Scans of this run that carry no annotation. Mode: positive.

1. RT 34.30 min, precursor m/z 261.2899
119.083 (5) 155.023 (25) 192.178 (15) 202.179 (26) 215.162 (100) 233.242 (15) 243.188 (37)

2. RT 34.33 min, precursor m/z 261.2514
172.176 (8) 193.053 (11) 203.208 (11) 219.773 (64) 243.211 (100)

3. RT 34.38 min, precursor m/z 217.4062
81.186 (100)

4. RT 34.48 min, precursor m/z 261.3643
185.086 (50) 191.148 (24) 194.173 (4) 215.193 (91) 220.117 (17) 225.117 (100) 243.130 (36)

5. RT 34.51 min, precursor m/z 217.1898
149.116 (59) 158.961 (100) 175.023 (70) 192.989 (24)

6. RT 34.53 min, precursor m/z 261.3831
131.117 (19) 133.148 (26) 176.179 (15) 193.205 (4) 199.179 (31) 215.117 (100) 225.054 (10) 243.105 (32)

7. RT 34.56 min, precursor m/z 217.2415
81.060 (38) 157.054 (100) 176.054 (72) 176.861 (8)

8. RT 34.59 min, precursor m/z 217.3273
81.079 (40) 177.052 (100)

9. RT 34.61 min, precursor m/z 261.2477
94.898 (34) 149.053 (12) 154.948 (5) 171.148 (63) 201.205 (6) 215.273 (73) 243.172 (100)

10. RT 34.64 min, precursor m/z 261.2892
192.960 (33) 201.210 (58) 203.055 (100) 215.167 (99) 217.267 (8) 219.992 (29) 243.067 (51)

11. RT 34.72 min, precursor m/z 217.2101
81.231 (100) 174.992 (33)

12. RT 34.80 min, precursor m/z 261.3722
197.143 (8) 201.179 (74) 237.929 (65) 243.117 (100)

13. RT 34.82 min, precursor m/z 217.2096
171.148 (100)

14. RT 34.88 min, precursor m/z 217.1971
81.102 (22) 132.117 (34) 175.013 (100) 199.206 (2)

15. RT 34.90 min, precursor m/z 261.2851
133.142 (7) 199.210 (38) 201.022 (39) 215.210 (34) 216.181 (100) 243.148 (70)

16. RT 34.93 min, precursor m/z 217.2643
81.146 (12) 109.236 (8) 175.024 (12) 198.148 (100)

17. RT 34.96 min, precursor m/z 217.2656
81.175 (100)

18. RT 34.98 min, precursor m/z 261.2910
169.223 (70) 173.148 (100) 215.168 (3) 243.211 (41)

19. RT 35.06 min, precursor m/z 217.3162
81.082 (4) 166.023 (100) 188.022 (18)

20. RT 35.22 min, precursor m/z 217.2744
148.992 (100) 175.617 (29)

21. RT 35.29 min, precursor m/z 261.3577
188.211 (29) 193.180 (5) 201.086 (39) 225.117 (23) 242.242 (24) 243.183 (100)

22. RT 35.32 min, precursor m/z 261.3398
129.148 (27) 175.210 (51) 187.242 (22) 197.055 (30) 201.149 (58) 215.180 (100) 225.043 (2) 242.897 (17)

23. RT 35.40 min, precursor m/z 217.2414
148.992 (100) 175.928 (11) 201.148 (60)

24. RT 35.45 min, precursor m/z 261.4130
201.117 (100) 203.085 (28) 215.271 (86) 217.179 (25)

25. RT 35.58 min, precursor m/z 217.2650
175.955 (31) 187.242 (100)

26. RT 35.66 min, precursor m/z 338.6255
125.149 (10) 135.174 (6) 163.165 (25) 170.174 (17) 184.214 (5) 193.210 (3) 205.214 (13) 208.179 (5) 223.148 (2) 226.244 (3) 235.157 (5) 240.273 (5) 247.305 (10) 254.320 (2) 267.242 (2) 270.961 (3) 277.120 (3) 280.304 (5) 321.400 (100) 322.398 (4)

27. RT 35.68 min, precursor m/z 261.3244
136.273 (27) 163.273 (100) 215.335 (33) 217.180 (60) 219.930 (27) 243.086 (38)

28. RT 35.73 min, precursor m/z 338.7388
127.148 (3) 129.122 (1) 156.125 (2) 167.214 (3) 177.188 (11) 184.228 (10) 209.085 (5) 211.242 (2) 212.269 (20) 219.278 (18) 223.150 (5) 237.227 (7) 261.242 (6) 268.319 (7) 269.898 (2) 291.930 (9) 293.148 (2) 321.397 (100)

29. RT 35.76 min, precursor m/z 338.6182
136.905 (39) 153.124 (6) 165.211 (17) 168.179 (21) 170.210 (11) 183.117 (18) 195.237 (18) 205.250 (100) 207.155 (17) 212.270 (53) 221.273 (28) 226.268 (23) 234.241 (8) 239.023 (14) 240.210 (42) 251.257 (4) 254.312 (44) 265.298 (25) 268.085 (12) 296.274 (7) 303.668 (7) 304.367 (30) 320.305 (23) 321.714 (3)

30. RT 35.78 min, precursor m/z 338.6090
110.148 (12) 111.024 (15) 138.180 (15) 140.178 (4) 157.120 (9) 169.023 (8) 179.052 (1) 185.148 (13) 207.260 (9) 209.180 (10) 219.266 (100) 237.273 (9) 239.304 (4) 240.279 (64) 254.301 (57) 265.324 (16) 275.336 (21) 279.242 (12) 280.336 (8) 296.336 (4) 303.896 (37) 304.370 (28)

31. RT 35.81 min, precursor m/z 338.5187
123.128 (10) 156.147 (4) 163.190 (100) 165.204 (25) 184.200 (17) 191.127 (16) 193.242 (13) 207.240 (2) 209.211 (27) 211.242 (8) 212.211 (15) 219.273 (21) 226.276 (37) 247.250 (7) 251.201 (21) 254.120 (29) 261.262 (13) 279.272 (3) 282.341 (17) 296.334 (1) 303.734 (2) 322.367 (14)

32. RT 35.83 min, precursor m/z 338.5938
95.054 (4) 151.149 (12) 182.210 (3) 184.180 (9) 191.191 (8) 207.239 (1) 211.178 (3) 219.175 (5) 240.231 (10) 261.297 (4) 265.243 (3) 282.242 (3) 303.342 (100) 322.366 (6)

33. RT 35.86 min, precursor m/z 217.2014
175.086 (100) 186.180 (70)

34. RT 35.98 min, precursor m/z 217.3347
81.196 (13) 173.117 (29) 175.930 (100) 201.023 (45)

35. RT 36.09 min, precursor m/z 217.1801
189.085 (100)

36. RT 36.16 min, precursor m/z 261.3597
151.117 (42) 192.960 (21) 215.156 (100) 218.211 (46) 243.210 (16) 259.307 (55)

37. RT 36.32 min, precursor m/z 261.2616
242.242 (37) 242.773 (29) 243.249 (100)

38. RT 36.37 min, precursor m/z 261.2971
215.273 (32) 219.148 (100)

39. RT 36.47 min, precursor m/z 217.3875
81.179 (70) 91.179 (100)

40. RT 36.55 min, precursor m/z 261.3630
215.184 (100) 215.261 (12) 243.241 (59)

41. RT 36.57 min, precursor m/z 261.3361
117.304 (100) 162.292 (8) 225.023 (30)

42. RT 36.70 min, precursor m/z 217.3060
81.174 (100)

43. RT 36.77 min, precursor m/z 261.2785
243.211 (100)

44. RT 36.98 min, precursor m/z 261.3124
137.274 (100) 175.930 (38) 217.148 (73)

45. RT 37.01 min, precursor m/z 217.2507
81.041 (100)

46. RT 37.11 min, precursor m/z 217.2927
172.117 (100) 176.023 (35)

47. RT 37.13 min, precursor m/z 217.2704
81.270 (100)

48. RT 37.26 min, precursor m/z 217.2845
172.055 (100)

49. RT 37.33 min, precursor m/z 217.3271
81.211 (100) 91.145 (44)

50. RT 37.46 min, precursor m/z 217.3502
159.053 (100)

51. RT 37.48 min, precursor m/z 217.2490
81.117 (100) 82.927 (20) 159.085 (42)

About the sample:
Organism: Chlosyne lacinia
Preparation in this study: Freeze-dried samples extracted with MeOH:H2O 7:3 with hydrocortisone internal standard; C18 column, water/acetonitrile with 0.1% formic acid gradient; Bruker amaZon SL ion trap, positive mode.
Sample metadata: extract: methanol:water 7:3; method: positive mode, ion trap
Data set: C.lacinia e T. diversifolia
Keywords: LC-MS, Chlosyne lacinia, Tithonia diversifolia
